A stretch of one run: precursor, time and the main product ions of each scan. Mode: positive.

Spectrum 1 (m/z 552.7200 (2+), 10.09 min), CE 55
Ion m/z	rel_int (%)
179.0859	100
178.0779	44
127.0215	21
180.0892	15
121.0651	9
273.0439	9
241.0541	8
271.0641	7
189.0437	6
253.0536	5
204.0181	3
120.0811	3
291.0540	3
207.0541	3

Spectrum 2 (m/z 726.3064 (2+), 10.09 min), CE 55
Ion m/z	rel_int (%)
179.0859	100
178.0780	48
273.0437	16
189.0437	16
271.0645	14
241.0538	14
253.0539	13
180.0891	12
410.1278	8
207.0544	7
259.0645	5
255.0330	4
291.0541	4
349.1113	3

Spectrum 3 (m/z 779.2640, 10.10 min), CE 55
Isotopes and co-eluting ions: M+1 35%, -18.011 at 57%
Ion m/z	rel_int (%)
273.0435	100
241.0537	88
179.0860	56
56.9656	43
177.0225	41
189.0437	41
178.0779	33
271.0644	33
255.0331	32
253.0537	28
259.0644	23
220.0284	18
291.0543	18
195.0331	17

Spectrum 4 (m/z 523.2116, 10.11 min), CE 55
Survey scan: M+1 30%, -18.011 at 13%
Ion m/z	rel_int (%)
273.0436	100
241.0538	88
189.0436	80
179.0859	40
253.0538	38
56.9656	37
271.0644	34
207.0542	32
255.0330	31
259.0644	24
178.0780	23
291.0541	19
171.0331	13
223.0433	12

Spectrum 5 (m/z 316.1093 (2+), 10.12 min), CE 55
Ion m/z	rel_int (%)
179.0859	100
178.0780	68
180.0892	12
205.6822	12
121.0651	12
206.0700	11
224.0809	10
56.9656	9
304.8727	9
165.0702	9
81.0705	7
273.0435	6
57.0708	6
189.0435	5

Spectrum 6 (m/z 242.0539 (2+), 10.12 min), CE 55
Ion m/z	rel_int (%)
179.0861	100
178.0779	79
104.9083	20
91.0549	19
165.0000	16
180.0890	16
205.5198	13
304.8709	12
69.0707	11
55.0550	7
198.2220	6
84.0816	6
120.0811	5
56.0584	5

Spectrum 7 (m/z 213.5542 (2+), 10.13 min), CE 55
Ion m/z	rel_int (%)
179.0861	100
178.0779	92
222.0440	84
204.0335	25
56.9656	23
180.0892	15
240.0547	13
245.0598	8
223.0472	7
84.9603	5
304.8724	3
207.5893	3
227.0496	3
177.0222	3

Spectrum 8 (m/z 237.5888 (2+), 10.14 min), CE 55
Ion m/z	rel_int (%)
179.0857	100
178.0778	32
56.9656	26
180.0890	14
188.0596	12
160.0646	9
158.0490	7
170.0490	7
206.0702	5
224.0806	3
211.0757	2
142.0542	2
140.0385	2
176.0594	2

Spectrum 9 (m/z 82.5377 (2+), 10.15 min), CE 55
Ion m/z	rel_int (%)
56.9656	100
55.0551	29
67.5107	28
71.0298	19
56.0504	14
100.0249	12
76.5159	11
80.0351	11
79.0186	9
67.0426	5
80.6498	5
60.9585	5
88.0238	5
71.0958	5

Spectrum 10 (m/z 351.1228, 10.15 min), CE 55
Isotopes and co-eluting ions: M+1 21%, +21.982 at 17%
Ion m/z	rel_int (%)
179.0858	100
178.0779	64
180.0892	9
129.0550	4
81.0707	4
93.0373	4
77.0425	4
165.0700	3
84.0814	3
79.0217	3
146.9968	3
67.0550	2
273.0435	2
101.0604	2

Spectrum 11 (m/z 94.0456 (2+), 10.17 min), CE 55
Ion m/z	rel_int (%)
91.0548	100
71.0297	91
67.0550	73
148.9689	68
53.0394	43
130.9583	35
121.9583	34
91.0015	29
105.0451	28
76.5585	26
77.2911	25
77.0392	25
80.0351	23
55.0552	22

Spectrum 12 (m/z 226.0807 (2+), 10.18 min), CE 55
Ion m/z	rel_int (%)
179.0859	100
178.0777	44
241.0160	28
165.0702	23
206.3456	20
304.8721	17
56.9656	14
180.0890	14
239.0157	13
69.0706	11
158.0267	10
63.1767	10
65.6825	10
222.0445	10

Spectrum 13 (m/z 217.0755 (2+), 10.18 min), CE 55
Ion m/z	rel_int (%)
179.0859	100
178.0779	49
56.9656	33
180.0891	14
188.0596	10
160.0647	8
158.0490	7
170.0493	7
140.0385	3
206.0703	2
142.0545	2
144.0809	2
176.0600	2
224.0811	2

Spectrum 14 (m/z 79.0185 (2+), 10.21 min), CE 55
Ion m/z	rel_int (%)
56.9657	100
95.0498	76
72.9378	76
77.0215	43
76.5160	40
70.9170	37
73.8489	37
68.2113	37
50.1099	37
120.6633	36
101.6849	34
90.9484	33
105.0957	32
103.2717	31

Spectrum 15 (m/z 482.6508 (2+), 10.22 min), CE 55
Ion m/z	rel_int (%)
179.0859	100
178.0779	56
272.0919	14
228.1021	13
180.0891	11
165.0700	8
226.0865	6
246.1130	5
304.8681	5
290.1021	4
295.1447	4
211.0758	3
229.0861	3
239.0159	3

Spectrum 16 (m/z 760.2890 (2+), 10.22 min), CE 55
Ion m/z	rel_int (%)
179.0857	100
178.0778	46
165.0701	31
269.0261	16
239.0155	14
273.0431	13
241.0533	12
180.0891	11
268.9898	11
166.0782	9
120.0812	8
189.0432	7
271.0649	7
253.0533	7

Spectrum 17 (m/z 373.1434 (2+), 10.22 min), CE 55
Ion m/z	rel_int (%)
179.0859	100
178.0779	66
180.0892	17
273.0435	15
241.0536	13
189.0436	12
271.0638	8
207.0545	8
56.9656	7
253.0539	7
255.0327	6
259.0645	5
206.0703	4
203.9729	4

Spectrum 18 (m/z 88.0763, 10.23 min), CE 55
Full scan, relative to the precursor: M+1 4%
Ion m/z	rel_int (%)
88.0763	100
70.0659	1
71.0412	1

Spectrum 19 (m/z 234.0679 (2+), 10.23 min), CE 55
Ion m/z	rel_int (%)
179.0859	100
178.0778	67
222.0439	67
204.0334	25
56.9656	16
180.0891	14
240.0544	9
245.0598	8
223.0475	6
227.0493	3
165.0702	3
186.0234	2
304.8750	2
204.1218	2

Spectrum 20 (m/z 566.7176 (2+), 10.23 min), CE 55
Ion m/z	rel_int (%)
179.0858	100
178.0778	42
273.0436	12
180.0891	11
241.0535	10
189.0435	9
271.0642	9
253.0536	8
120.0811	6
86.0971	6
259.0643	3
207.0545	3
177.0227	3
291.0548	3

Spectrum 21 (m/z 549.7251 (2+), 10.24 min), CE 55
Ion m/z	rel_int (%)
179.0858	100
178.0779	43
180.0891	16
273.0435	15
241.0537	14
189.0435	13
271.0643	13
253.0541	9
86.0971	7
207.0543	6
304.8700	6
95.0497	5
259.0647	4
291.0545	4

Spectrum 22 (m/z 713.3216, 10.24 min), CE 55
Ion m/z	rel_int (%)
179.0859	100
178.0779	55
180.0888	16
204.8623	15
121.0650	13
304.8793	6
207.0541	5
304.8633	4
431.0742	4
223.1871	4
74.0309	4
158.9623	4
508.5643	4
214.9209	4

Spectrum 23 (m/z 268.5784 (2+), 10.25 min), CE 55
Ion m/z	rel_int (%)
304.8714	100
222.0441	69
179.0861	60
113.9640	58
165.0699	49
178.0779	44
139.0028	42
86.0971	39
56.9656	34
204.0336	33
159.0914	27
81.0705	27
111.0081	25
180.0892	22

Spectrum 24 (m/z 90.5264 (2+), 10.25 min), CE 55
Ion m/z	rel_int (%)
113.9641	100
72.0452	59
131.9745	32
87.0048	21
72.9379	19
115.9645	13
56.9657	12
133.2462	11
97.0098	10
81.1461	10
71.2077	10
68.4350	9
92.6715	9
71.1635	9

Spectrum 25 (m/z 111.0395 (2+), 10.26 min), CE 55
Ion m/z	rel_int (%)
205.3698	100
105.5364	82
115.9646	80
96.5314	69
70.9425	67
69.0342	63
88.0050	63
69.0705	53
90.9537	52
77.4044	51
205.3793	50
125.7750	50
146.9199	49
88.3191	49

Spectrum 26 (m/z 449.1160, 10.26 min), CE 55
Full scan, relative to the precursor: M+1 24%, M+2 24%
Ion m/z	rel_int (%)
179.0858	100
165.0701	88
178.0778	40
239.0155	30
268.9899	14
269.0262	11
166.0780	8
180.0889	6
255.0104	6
271.0053	5
286.9995	5
181.0646	4
223.0207	4
252.9946	3

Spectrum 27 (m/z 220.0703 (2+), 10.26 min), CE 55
Ion m/z	rel_int (%)
179.0858	100
192.0333	73
178.0778	62
210.0439	30
180.0891	14
194.0490	11
193.0367	6
212.0594	5
174.0247	5
203.1432	5
201.0436	5
233.0601	5
183.0332	5
56.9655	4

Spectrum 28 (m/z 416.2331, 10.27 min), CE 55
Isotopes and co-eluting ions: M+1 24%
Ion m/z	rel_int (%)
179.0857	100
178.0779	45
177.1388	14
119.0859	12
180.0890	7
122.0841	4
139.0867	3
145.0610	3
120.0891	3
135.0918	2
116.0346	2
106.0503	2
91.0548	1
177.0699	1

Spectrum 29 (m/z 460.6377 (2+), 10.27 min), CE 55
Ion m/z	rel_int (%)
179.0858	100
178.0779	46
180.0891	12
272.0919	11
228.1021	8
226.0866	6
246.1130	5
119.0859	4
244.0970	4
295.1452	4
229.0867	3
211.0755	3
290.1028	3
165.0704	3

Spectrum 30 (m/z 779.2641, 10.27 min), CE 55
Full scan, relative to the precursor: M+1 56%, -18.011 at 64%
Ion m/z	rel_int (%)
273.0436	100
179.0860	90
241.0536	78
178.0779	55
56.9656	48
253.0540	43
202.2114	38
177.0226	37
189.0436	36
271.0641	34
255.0327	28
259.0643	27
304.8688	25
180.0890	23

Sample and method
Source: Bacteroides fragilis
MS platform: Thermo Q-Exactive HF
Preparation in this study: Microbial cells quenched; polyamines Fmoc-derivatized and run on C18 LC-HRMS (positive); polar extracts (MTBE/water) run on ZIC-pHILIC, Q-Exactive HF, 24 h 13C-inulin incubation.
Treatment: 13C-labelled inulin tracer
Strain: ATCC 25285
Time: 24 h
Method: Fmoc-derivatization-LC-HRMS
Material: microbial cells
Dataset: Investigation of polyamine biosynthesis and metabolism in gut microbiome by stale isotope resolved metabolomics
